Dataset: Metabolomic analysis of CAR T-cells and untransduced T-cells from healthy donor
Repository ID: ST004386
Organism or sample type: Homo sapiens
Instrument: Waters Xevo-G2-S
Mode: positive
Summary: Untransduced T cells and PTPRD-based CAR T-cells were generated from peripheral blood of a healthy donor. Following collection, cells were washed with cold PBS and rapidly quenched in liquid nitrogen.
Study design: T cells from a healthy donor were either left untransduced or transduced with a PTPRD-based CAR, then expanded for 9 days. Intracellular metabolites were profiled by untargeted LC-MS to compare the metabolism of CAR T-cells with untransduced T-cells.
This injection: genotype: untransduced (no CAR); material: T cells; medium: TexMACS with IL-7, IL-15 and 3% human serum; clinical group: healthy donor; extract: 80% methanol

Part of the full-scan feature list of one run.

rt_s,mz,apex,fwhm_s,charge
1044,774.529,4.2e4,8,2
1044,708.483,3.8e4,6,2
1044,730.497,3.2e4,9,2
1044,841.078,3.1e4,9,-
1044,838.605,2.9e4,8,-
1044,929.622,2.7e4,6,-
1045,830.613,8.5e4,14,1
1045,525.894,4.9e4,8,-
1045,397.323,4.0e4,16,-
1045,862.595,3.9e4,12,2
1045,1027.790,3.8e4,7,1
1045,797.565,3.7e4,7,-
1045,818.552,3.4e4,7,2
1045,552.545,3.1e4,9,-
1045,522.908,3.1e4,7,-
1046,308.318,1.5e5,3,-
1046,392.403,1.2e5,12,1
1046,525.891,5.0e4,10,-
1046,299.294,4.6e4,7,-
1046,752.511,4.5e4,10,-
1046,706.530,2.7e4,15,-
1047,385.209,1.7e5,45,-
1047,782.621,1.1e5,33,-
1047,705.539,6.3e4,6,-
1047,187.239,3.2e4,317,-
1048,735.579,1.7e5,6,-
1048,537.356,5.6e4,8,-
1048,559.341,5.4e4,7,-
1048,823.609,4.9e4,8,-
1048,604.600,3.5e4,27,-
1048,731.631,3.5e4,10,-
1048,601.535,3.3e4,11,-
1048,858.655,2.7e4,14,-
1049,480.462,1.8e5,11,1
1049,452.431,1.5e5,13,1
1049,977.754,7.7e4,8,1
1049,736.594,7.6e4,23,-
1049,822.615,6.7e4,5,-
1049,972.796,6.0e4,6,1
1049,553.436,3.9e4,9,-
1049,806.620,3.8e4,4,-
1050,496.461,2.5e5,13,1
1050,524.494,1.9e5,13,1
1050,568.520,1.4e5,12,1
1050,609.408,7.1e4,5,-
1050,340.384,6.1e4,7,-
1050,705.548,5.0e4,12,-
1050,371.256,4.1e4,23,-
1050,563.419,2.8e4,16,-
1051,672.579,2.5e5,14,1
1051,680.503,1.3e5,4,-
1051,612.550,1.1e5,12,1
1051,656.584,8.8e4,13,1
1051,717.617,7.6e4,13,-
1051,700.610,6.3e4,14,-
1051,460.333,4.8e4,15,-
1051,788.673,4.3e4,8,-
1051,681.498,4.3e4,4,-
1051,897.672,3.6e4,9,-
1052,766.594,8.2e4,4,-
1052,835.668,5.7e4,18,-
1052,854.641,4.2e4,8,-
1052,651.483,4.0e4,15,-
1052,832.070,3.8e4,7,-
1052,455.362,3.3e4,13,-
1052,743.508,3.2e4,8,-
1053,221.192,2.5e5,4,-
1053,193.173,2.3e5,4,-
1053,211.185,2.3e5,4,-
1053,175.161,2.1e5,4,-
1053,209.170,2.0e5,4,-
1053,406.325,1.9e5,3,-
1053,244.209,1.7e5,3,-
1053,173.146,1.6e5,4,-
1053,191.157,1.2e5,3,-
1053,198.200,7.6e4,3,-
1053,1048.858,5.4e4,3,-
1053,577.419,3.8e4,20,-
1053,476.334,3.5e4,7,-
1053,854.085,3.4e4,7,-
1053,617.473,3.2e4,19,-
1053,810.052,3.1e4,8,-
1054,723.544,1.0e5,16,-
1054,851.652,6.7e4,14,-
1054,529.414,4.6e4,23,-
1054,872.633,3.8e4,12,-
1054,787.537,3.3e4,5,2
1054,766.029,3.2e4,7,-
1055,497.384,1.7e5,11,-
1055,849.627,4.3e4,6,-
1056,933.723,1.5e5,7,1
1056,928.767,1.2e5,7,1
1056,415.221,1.1e5,6,-
1056,466.367,9.6e4,4,-
1056,642.562,5.7e4,23,-
1056,485.382,4.7e4,20,-
1056,949.696,4.3e4,6,-
1056,911.732,2.9e4,6,-
1057,850.649,1.4e5,16,-
1057,523.363,1.0e5,4,-
1057,806.619,4.4e4,21,-
1058,635.479,1.0e5,16,-
1058,951.584,7.8e4,4,-
1058,745.673,7.3e4,16,-
1058,833.659,3.9e4,7,-
1058,840.640,3.3e4,15,-
1059,325.296,1.7e5,6,-
1060,804.486,1.3e5,7,1
1060,296.318,8.7e4,6,-
1060,503.380,4.9e4,10,-
1060,856.633,4.6e4,20,-
1061,694.521,1.5e5,6,-
1061,372.377,7.6e4,4,-
1061,554.420,7.4e4,9,2
1061,347.342,5.0e4,4,-
1061,695.516,4.3e4,6,-
1061,812.594,2.8e4,14,-
1062,266.193,2.2e5,5,-
1062,431.419,2.2e5,4,-
1062,362.333,1.7e5,5,-
1062,221.191,1.6e5,5,-
1062,226.197,1.5e5,5,-
1062,193.173,1.4e5,5,-
1062,227.183,1.3e5,4,-
1062,211.185,1.3e5,4,-
1062,175.161,1.3e5,5,-
1062,209.170,1.1e5,5,-
1062,1070.841,9.6e4,4,-
1062,173.145,8.5e4,4,-
1062,1048.855,8.1e4,5,-
1062,198.201,7.2e4,4,-
1062,237.169,6.3e4,4,-
1062,453.245,3.8e4,52,-
1062,581.485,3.1e4,6,-
1063,391.373,9.5e4,5,-
1063,334.335,7.4e4,4,-
1063,509.387,5.0e4,4,-
1063,637.450,5.0e4,8,-
1063,513.382,4.9e4,6,-
1063,724.515,3.3e4,6,-
1063,703.479,3.0e4,6,-
1063,372.286,2.8e4,6,-
1064,889.694,2.2e5,8,1
1064,884.738,1.5e5,8,1
1064,636.461,8.9e4,7,-
1064,680.497,6.7e4,7,-
1064,435.402,6.6e4,5,-
1064,611.962,6.2e4,4,-
1064,867.718,4.0e4,5,-
1065,701.465,1.5e5,26,-
1065,504.367,1.4e5,5,-
1065,548.399,1.3e5,5,-
1065,592.430,1.1e5,6,-
1065,482.351,1.0e5,4,2
1065,523.902,8.0e4,3,-
1065,892.723,7.7e4,5,-
1065,985.744,7.6e4,4,-
1065,545.915,7.2e4,4,-
1065,567.931,7.2e4,4,-
1065,526.886,7.1e4,3,-
1065,570.916,6.5e4,4,-
1065,905.670,6.4e4,7,-
1065,479.436,6.3e4,4,-
1065,501.886,6.1e4,5,-
1065,869.634,5.9e4,10,-
1065,589.946,5.7e4,4,-
1065,603.471,5.6e4,11,-
1065,457.858,4.7e4,4,-
1065,567.494,4.4e4,4,-
1065,1001.721,3.9e4,4,-
1065,387.316,2.9e4,4,-
1066,809.623,2.2e5,5,-
1066,716.610,2.0e5,6,-
1066,853.655,1.4e5,6,-
1066,804.671,1.3e5,5,1
1066,848.695,1.2e5,4,-
1066,460.337,1.1e5,4,2
1066,897.684,9.9e4,4,-
1066,941.711,9.5e4,5,-
1066,510.435,8.7e4,9,-
1066,825.606,7.8e4,5,-
1066,416.306,7.3e4,6,-
1066,744.641,7.3e4,5,-
1066,438.320,6.9e4,4,-
1066,479.871,6.6e4,5,-
1066,893.743,4.5e4,7,-
1068,710.572,5.5e4,11,-
1068,415.312,5.1e4,13,-
1068,876.675,4.1e4,13,-
1068,536.207,3.1e4,14,-
1069,815.615,1.8e5,3,1
1069,112.021,2.7e4,70,-
1070,847.608,2.4e5,5,1
1070,803.575,2.0e5,4,-
1070,759.547,1.6e5,4,-
1070,804.589,1.3e5,9,-
1070,766.626,1.1e5,3,-
1070,793.629,1.1e5,9,-
1070,523.359,9.5e4,4,-
1070,545.372,7.7e4,4,-
